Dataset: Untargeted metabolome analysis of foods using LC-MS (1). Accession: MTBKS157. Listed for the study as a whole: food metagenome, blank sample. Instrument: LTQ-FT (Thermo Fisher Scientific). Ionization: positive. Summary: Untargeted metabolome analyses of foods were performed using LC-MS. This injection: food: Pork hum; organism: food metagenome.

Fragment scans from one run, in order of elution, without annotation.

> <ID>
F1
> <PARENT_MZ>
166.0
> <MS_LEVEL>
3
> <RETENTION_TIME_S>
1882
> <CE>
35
|| mass/charge || Rel. Int. [%] ||
|| 120.0 || 100 ||
|| 149.0 || 7 ||
END

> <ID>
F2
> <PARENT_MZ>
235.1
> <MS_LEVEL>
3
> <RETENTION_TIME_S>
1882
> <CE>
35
|| mass/charge || Rel. Int. [%] ||
|| 120.0 || 6 ||
|| 189.0 || 6 ||
|| 190.0 || 4 ||
|| 206.1 || 33 ||
|| 207.1 || 100 ||
END

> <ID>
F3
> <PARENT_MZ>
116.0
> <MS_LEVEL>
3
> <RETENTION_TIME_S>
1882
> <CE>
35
|| mass/charge || Rel. Int. [%] ||
|| 70.0 || 100 ||
END

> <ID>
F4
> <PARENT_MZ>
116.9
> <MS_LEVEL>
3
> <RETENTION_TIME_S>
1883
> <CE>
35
|| mass/charge || Rel. Int. [%] ||
|| 70.1 || 25 ||
|| 71.0 || 100 ||
END

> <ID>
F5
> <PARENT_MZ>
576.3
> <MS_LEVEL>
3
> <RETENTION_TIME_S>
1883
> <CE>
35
|| mass/charge || Rel. Int. [%] ||
|| 227.9 || 7 ||
|| 244.5 || 12 ||
|| 285.1 || 5 ||
|| 337.0 || 7 ||
|| 356.3 || 8 ||
|| 440.4 || 32 ||
|| 453.6 || 23 ||
|| 473.1 || 30 ||
|| 500.4 || 7 ||
|| 505.6 || 7 ||
|| 520.3 || 100 ||
|| 521.3 || 29 ||
|| 522.5 || 7 ||
|| 527.3 || 5 ||
|| 528.9 || 59 ||
|| 552.5 || 79 ||
END

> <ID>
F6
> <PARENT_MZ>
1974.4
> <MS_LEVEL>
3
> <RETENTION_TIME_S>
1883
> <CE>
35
|| mass/charge || Rel. Int. [%] ||
|| 1804.0 || 5 ||
|| 1841.7 || 5 ||
|| 1877.3 || 18 ||
|| 1880.0 || 12 ||
|| 1903.0 || 7 ||
|| 1909.5 || 13 ||
|| 1915.7 || 9 ||
|| 1928.7 || 39 ||
|| 1930.0 || 12 ||
|| 1931.1 || 77 ||
|| 1931.9 || 6 ||
|| 1935.1 || 8 ||
|| 1939.9 || 7 ||
|| 1945.6 || 100 ||
|| 1948.8 || 17 ||
|| 1950.2 || 17 ||
|| 1952.2 || 7 ||
|| 1963.1 || 36 ||
|| 1963.8 || 8 ||
|| 1965.7 || 10 ||
|| 1972.5 || 7 ||
|| 1974.2 || 8 ||
END

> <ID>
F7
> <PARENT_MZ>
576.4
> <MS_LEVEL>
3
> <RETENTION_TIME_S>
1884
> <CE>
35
|| mass/charge || Rel. Int. [%] ||
|| 240.4 || 4 ||
|| 283.5 || 3 ||
|| 417.9 || 5 ||
|| 453.3 || 3 ||
|| 478.7 || 4 ||
|| 481.6 || 11 ||
|| 488.7 || 3 ||
|| 490.5 || 5 ||
|| 496.5 || 14 ||
|| 505.5 || 6 ||
|| 520.2 || 100 ||
|| 521.0 || 19 ||
|| 543.1 || 6 ||
|| 544.0 || 6 ||
|| 552.6 || 11 ||
|| 556.8 || 9 ||
|| 573.6 || 4 ||
END

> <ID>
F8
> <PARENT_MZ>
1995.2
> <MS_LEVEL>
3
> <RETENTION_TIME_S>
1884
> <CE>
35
|| mass/charge || Rel. Int. [%] ||
|| 1860.6 || 15 ||
|| 1895.1 || 11 ||
|| 1912.5 || 16 ||
|| 1925.7 || 13 ||
|| 1933.3 || 41 ||
|| 1948.4 || 14 ||
|| 1949.9 || 12 ||
|| 1951.6 || 10 ||
|| 1953.1 || 37 ||
|| 1957.5 || 27 ||
|| 1961.4 || 20 ||
|| 1962.5 || 72 ||
|| 1966.5 || 27 ||
|| 1973.4 || 11 ||
|| 1974.5 || 13 ||
|| 1977.8 || 11 ||
|| 1979.4 || 18 ||
|| 1982.3 || 100 ||
|| 1984.4 || 33 ||
|| 1985.2 || 11 ||
|| 1989.5 || 19 ||
|| 1992.7 || 13 ||
END

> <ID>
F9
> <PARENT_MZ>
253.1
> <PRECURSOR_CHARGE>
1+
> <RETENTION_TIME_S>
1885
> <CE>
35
|| mass/charge || Rel. Int. [%] ||
|| 166.0 || 100 ||
|| 207.1 || 56 ||
|| 230.7 || 4 ||
|| 235.1 || 84 ||
END

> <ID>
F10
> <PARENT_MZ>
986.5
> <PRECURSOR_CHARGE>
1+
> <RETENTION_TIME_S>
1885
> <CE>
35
|| mass/charge || Rel. Int. [%] ||
|| 312.3 || 7 ||
|| 329.3 || 13 ||
|| 395.3 || 8 ||
|| 439.3 || 29 ||
|| 440.3 || 15 ||
|| 456.9 || 22 ||
|| 457.5 || 100 ||
|| 537.2 || 10 ||
|| 555.4 || 12 ||
|| 572.3 || 8 ||
|| 838.6 || 9 ||
|| 858.3 || 8 ||
|| 874.1 || 12 ||
|| 911.5 || 23 ||
|| 912.6 || 16 ||
|| 942.8 || 15 ||
|| 944.7 || 10 ||
|| 956.9 || 11 ||
|| 968.6 || 29 ||
|| 969.5 || 13 ||
|| 973.2 || 11 ||
|| 974.9 || 9 ||
END

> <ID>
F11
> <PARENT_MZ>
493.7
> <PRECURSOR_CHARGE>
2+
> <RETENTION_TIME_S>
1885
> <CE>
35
|| mass/charge || Rel. Int. [%] ||
|| 310.1 || 12 ||
|| 328.1 || 38 ||
|| 329.3 || 44 ||
|| 415.2 || 23 ||
|| 437.3 || 18 ||
|| 447.4 || 8 ||
|| 456.2 || 16 ||
|| 457.3 || 12 ||
|| 476.0 || 22 ||
|| 484.9 || 99 ||
|| 512.1 || 7 ||
|| 530.1 || 8 ||
|| 545.2 || 13 ||
|| 547.3 || 13 ||
|| 571.7 || 18 ||
|| 572.5 || 25 ||
|| 576.4 || 8 ||
|| 583.1 || 12 ||
|| 641.3 || 7 ||
|| 658.2 || 31 ||
|| 659.5 || 100 ||
|| 772.5 || 8 ||
END

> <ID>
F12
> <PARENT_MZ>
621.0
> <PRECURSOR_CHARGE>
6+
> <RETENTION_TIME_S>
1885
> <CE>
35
|| mass/charge || Rel. Int. [%] ||
|| 456.7 || 19 ||
|| 474.3 || 33 ||
|| 498.7 || 17 ||
|| 516.6 || 25 ||
|| 520.2 || 25 ||
|| 576.3 || 79 ||
|| 610.6 || 63 ||
|| 632.4 || 46 ||
|| 666.2 || 29 ||
|| 688.1 || 14 ||
|| 778.6 || 17 ||
|| 830.7 || 83 ||
|| 831.6 || 13 ||
|| 914.8 || 84 ||
|| 915.6 || 18 ||
|| 1906.7 || 15 ||
|| 1945.2 || 14 ||
|| 1954.4 || 28 ||
|| 1958.4 || 15 ||
|| 1975.6 || 100 ||
|| 1993.6 || 18 ||
|| 1998.4 || 18 ||
END

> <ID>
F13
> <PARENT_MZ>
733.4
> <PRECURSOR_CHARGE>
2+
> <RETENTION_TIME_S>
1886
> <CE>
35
|| mass/charge || Rel. Int. [%] ||
|| 339.1 || 10 ||
|| 365.1 || 10 ||
|| 464.2 || 13 ||
|| 481.5 || 8 ||
|| 493.3 || 9 ||
|| 544.4 || 10 ||
|| 550.5 || 8 ||
|| 655.5 || 8 ||
|| 656.6 || 10 ||
|| 669.4 || 9 ||
|| 702.3 || 8 ||
|| 713.6 || 12 ||
|| 715.9 || 10 ||
|| 724.2 || 9 ||
|| 724.8 || 12 ||
|| 759.6 || 12 ||
|| 985.5 || 100 ||
|| 986.6 || 38 ||
|| 987.6 || 12 ||
|| 1099.6 || 48 ||
|| 1100.5 || 36 ||
|| 1198.7 || 8 ||
END

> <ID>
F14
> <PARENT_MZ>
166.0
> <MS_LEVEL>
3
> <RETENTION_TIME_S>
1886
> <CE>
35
|| mass/charge || Rel. Int. [%] ||
|| 120.0 || 100 ||
|| 149.0 || 10 ||
END

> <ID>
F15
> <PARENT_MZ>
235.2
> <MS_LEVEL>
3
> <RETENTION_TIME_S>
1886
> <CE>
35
|| mass/charge || Rel. Int. [%] ||
|| 120.1 || 4 ||
|| 189.0 || 7 ||
|| 206.0 || 20 ||
|| 207.1 || 100 ||
END

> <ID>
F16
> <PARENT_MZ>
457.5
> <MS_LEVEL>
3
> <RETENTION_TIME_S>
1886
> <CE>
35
|| mass/charge || Rel. Int. [%] ||
|| 208.4 || 3 ||
|| 232.2 || 31 ||
|| 320.2 || 5 ||
|| 346.5 || 5 ||
|| 364.4 || 13 ||
|| 370.4 || 7 ||
|| 382.5 || 8 ||
|| 406.3 || 3 ||
|| 421.5 || 11 ||
|| 422.4 || 12 ||
|| 439.3 || 96 ||
|| 440.4 || 100 ||
END

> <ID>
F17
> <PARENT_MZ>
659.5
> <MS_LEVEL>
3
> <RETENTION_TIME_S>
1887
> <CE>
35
|| mass/charge || Rel. Int. [%] ||
|| 215.0 || 4 ||
|| 312.4 || 5 ||
|| 326.4 || 7 ||
|| 329.4 || 5 ||
|| 347.4 || 4 ||
|| 364.4 || 7 ||
|| 400.6 || 4 ||
|| 422.1 || 4 ||
|| 439.2 || 19 ||
|| 440.4 || 16 ||
|| 457.3 || 100 ||
|| 625.5 || 3 ||
|| 642.5 || 8 ||
END

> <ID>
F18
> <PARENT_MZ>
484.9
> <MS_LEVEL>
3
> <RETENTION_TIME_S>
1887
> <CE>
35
|| mass/charge || Rel. Int. [%] ||
|| 169.0 || 6 ||
|| 215.2 || 7 ||
|| 240.3 || 6 ||
|| 282.1 || 65 ||
|| 310.2 || 61 ||
|| 329.3 || 36 ||
|| 330.5 || 5 ||
|| 379.6 || 4 ||
|| 397.3 || 12 ||
|| 427.0 || 14 ||
|| 428.2 || 6 ||
|| 447.4 || 16 ||
|| 457.4 || 23 ||
|| 475.9 || 100 ||
END

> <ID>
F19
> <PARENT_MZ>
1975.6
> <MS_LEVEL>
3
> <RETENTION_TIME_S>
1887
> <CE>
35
|| mass/charge || Rel. Int. [%] ||
|| 1799.4 || 4 ||
|| 1844.2 || 4 ||
|| 1845.2 || 6 ||
|| 1854.1 || 44 ||
|| 1866.4 || 8 ||
|| 1886.5 || 39 ||
|| 1889.1 || 14 ||
|| 1895.9 || 56 ||
|| 1913.3 || 5 ||
|| 1915.4 || 6 ||
|| 1919.2 || 17 ||
|| 1924.6 || 38 ||
|| 1936.6 || 4 ||
|| 1939.7 || 17 ||
|| 1942.4 || 6 ||
|| 1945.3 || 6 ||
|| 1946.1 || 6 ||
|| 1947.0 || 7 ||
|| 1951.1 || 9 ||
|| 1951.9 || 56 ||
|| 1963.6 || 100 ||
|| 1975.4 || 14 ||
END

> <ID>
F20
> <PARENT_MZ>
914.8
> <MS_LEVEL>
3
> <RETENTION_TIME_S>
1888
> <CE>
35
|| mass/charge || Rel. Int. [%] ||
|| 335.4 || 5 ||
|| 337.5 || 5 ||
|| 673.2 || 5 ||
|| 691.6 || 11 ||
|| 694.5 || 5 ||
|| 706.0 || 5 ||
|| 709.7 || 3 ||
|| 746.5 || 15 ||
|| 778.6 || 9 ||
|| 805.7 || 67 ||
|| 821.5 || 9 ||
|| 830.6 || 46 ||
|| 831.2 || 7 ||
|| 834.5 || 9 ||
|| 862.4 || 100 ||
|| 897.4 || 5 ||
END

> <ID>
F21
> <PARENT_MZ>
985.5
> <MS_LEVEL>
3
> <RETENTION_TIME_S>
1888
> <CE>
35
|| mass/charge || Rel. Int. [%] ||
|| 467.3 || 15 ||
|| 480.9 || 9 ||
|| 610.3 || 9 ||
|| 627.2 || 9 ||
|| 644.1 || 11 ||
|| 645.5 || 22 ||
|| 674.7 || 9 ||
|| 696.3 || 42 ||
|| 712.4 || 10 ||
|| 714.4 || 25 ||
|| 729.7 || 23 ||
|| 742.5 || 12 ||
|| 759.6 || 100 ||
|| 828.6 || 11 ||
|| 858.6 || 10 ||
|| 891.6 || 17 ||
|| 899.7 || 11 ||
|| 907.5 || 28 ||
|| 949.7 || 14 ||
|| 951.5 || 11 ||
|| 967.7 || 37 ||
|| 968.5 || 36 ||
END

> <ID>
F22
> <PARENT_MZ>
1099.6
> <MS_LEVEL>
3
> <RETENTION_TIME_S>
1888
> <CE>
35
|| mass/charge || Rel. Int. [%] ||
|| 476.2 || 5 ||
|| 613.5 || 5 ||
|| 759.5 || 20 ||
|| 773.5 || 3 ||
|| 776.5 || 8 ||
|| 888.2 || 14 ||
|| 1045.7 || 6 ||
|| 1047.2 || 9 ||
|| 1064.7 || 3 ||
|| 1082.0 || 68 ||
|| 1082.7 || 100 ||
END

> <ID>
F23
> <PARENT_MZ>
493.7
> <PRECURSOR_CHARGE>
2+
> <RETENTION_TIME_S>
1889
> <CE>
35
|| mass/charge || Rel. Int. [%] ||
|| 300.1 || 6 ||
|| 310.0 || 15 ||
|| 328.1 || 33 ||
|| 329.3 || 57 ||
|| 386.9 || 7 ||
|| 415.3 || 39 ||
|| 437.3 || 25 ||
|| 456.3 || 17 ||
|| 457.4 || 15 ||
|| 475.8 || 11 ||
|| 484.9 || 89 ||
|| 485.8 || 7 ||
|| 512.2 || 7 ||
|| 530.2 || 11 ||
|| 554.6 || 6 ||
|| 572.4 || 44 ||
|| 575.0 || 19 ||
|| 576.4 || 6 ||
|| 602.9 || 8 ||
|| 658.1 || 26 ||
|| 659.4 || 100 ||
|| 772.6 || 6 ||
END

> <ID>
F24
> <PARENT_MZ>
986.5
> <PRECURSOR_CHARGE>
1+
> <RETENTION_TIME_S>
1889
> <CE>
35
|| mass/charge || Rel. Int. [%] ||
|| 312.1 || 6 ||
|| 329.2 || 5 ||
|| 364.2 || 5 ||
|| 422.3 || 3 ||
|| 423.3 || 3 ||
|| 439.4 || 19 ||
|| 440.3 || 18 ||
|| 457.4 || 100 ||
|| 467.4 || 3 ||
|| 572.5 || 4 ||
|| 625.4 || 4 ||
|| 642.4 || 5 ||
|| 772.5 || 6 ||
|| 855.6 || 4 ||
|| 874.9 || 3 ||
|| 911.6 || 24 ||
|| 929.6 || 8 ||
|| 942.5 || 18 ||
|| 944.5 || 5 ||
|| 968.6 || 56 ||
END

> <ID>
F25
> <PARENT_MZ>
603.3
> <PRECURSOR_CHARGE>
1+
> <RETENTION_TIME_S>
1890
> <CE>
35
|| mass/charge || Rel. Int. [%] ||
|| 228.0 || 14 ||
|| 245.1 || 16 ||
|| 262.1 || 33 ||
|| 358.2 || 26 ||
|| 375.2 || 58 ||
|| 410.2 || 7 ||
|| 438.2 || 37 ||
|| 439.2 || 14 ||
|| 456.2 || 44 ||
|| 473.2 || 11 ||
|| 540.3 || 9 ||
|| 550.1 || 10 ||
|| 558.2 || 12 ||
|| 567.6 || 46 ||
|| 568.3 || 32 ||
|| 573.7 || 9 ||
|| 574.9 || 8 ||
|| 576.0 || 7 ||
|| 585.2 || 72 ||
|| 586.2 || 100 ||
|| 591.4 || 10 ||
|| 593.8 || 9 ||
END

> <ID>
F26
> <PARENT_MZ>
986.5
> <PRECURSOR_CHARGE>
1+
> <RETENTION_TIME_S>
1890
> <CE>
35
|| mass/charge || Rel. Int. [%] ||
|| 309.9 || 4 ||
|| 312.2 || 14 ||
|| 329.4 || 7 ||
|| 422.7 || 8 ||
|| 439.3 || 28 ||
|| 440.5 || 25 ||
|| 457.3 || 100 ||
|| 458.5 || 27 ||
|| 883.6 || 5 ||
|| 890.2 || 4 ||
|| 911.6 || 16 ||
|| 912.6 || 18 ||
|| 916.1 || 7 ||
|| 925.5 || 6 ||
|| 942.7 || 16 ||
|| 943.6 || 6 ||
|| 945.7 || 6 ||
|| 951.7 || 5 ||
|| 959.6 || 4 ||
|| 961.4 || 5 ||
|| 968.5 || 39 ||
|| 969.6 || 41 ||
END

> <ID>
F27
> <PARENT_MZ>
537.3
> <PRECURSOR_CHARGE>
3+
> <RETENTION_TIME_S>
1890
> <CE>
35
|| mass/charge || Rel. Int. [%] ||
|| 422.7 || 3 ||
|| 446.6 || 6 ||
|| 447.5 || 4 ||
|| 455.9 || 33 ||
|| 483.1 || 7 ||
|| 484.2 || 6 ||
|| 487.5 || 4 ||
|| 493.5 || 24 ||
|| 523.5 || 5 ||
|| 526.1 || 4 ||
|| 527.6 || 5 ||
|| 617.9 || 4 ||
|| 633.6 || 10 ||
|| 634.6 || 4 ||
|| 674.9 || 6 ||
|| 677.5 || 12 ||
|| 678.1 || 9 ||
|| 683.2 || 58 ||
|| 684.1 || 12 ||
|| 730.8 || 7 ||
|| 739.7 || 100 ||
|| 740.6 || 17 ||
END

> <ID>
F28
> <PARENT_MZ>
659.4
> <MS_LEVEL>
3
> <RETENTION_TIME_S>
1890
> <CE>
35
|| mass/charge || Rel. Int. [%] ||
|| 348.5 || 3 ||
|| 382.2 || 3 ||
|| 439.4 || 21 ||
|| 440.5 || 19 ||
|| 457.4 || 100 ||
|| 642.3 || 11 ||
END

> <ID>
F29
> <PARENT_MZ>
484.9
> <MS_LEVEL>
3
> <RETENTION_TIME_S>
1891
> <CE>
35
|| mass/charge || Rel. Int. [%] ||
|| 197.2 || 9 ||
|| 240.1 || 7 ||
|| 254.2 || 8 ||
|| 282.3 || 80 ||
|| 306.0 || 7 ||
|| 310.2 || 96 ||
|| 311.2 || 4 ||
|| 328.3 || 8 ||
|| 329.3 || 34 ||
|| 377.9 || 5 ||
|| 397.6 || 5 ||
|| 428.4 || 32 ||
|| 433.3 || 12 ||
|| 440.0 || 5 ||
|| 447.2 || 16 ||
|| 457.5 || 50 ||
|| 462.9 || 10 ||
|| 475.8 || 100 ||
|| 476.5 || 15 ||
END

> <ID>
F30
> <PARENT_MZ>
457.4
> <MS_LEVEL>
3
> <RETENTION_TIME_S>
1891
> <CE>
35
|| mass/charge || Rel. Int. [%] ||
|| 232.1 || 35 ||
|| 320.5 || 9 ||
|| 338.5 || 5 ||
|| 364.1 || 5 ||
|| 365.4 || 6 ||
|| 380.3 || 4 ||
|| 382.4 || 9 ||
|| 422.7 || 3 ||
|| 439.3 || 100 ||
|| 440.4 || 61 ||
END
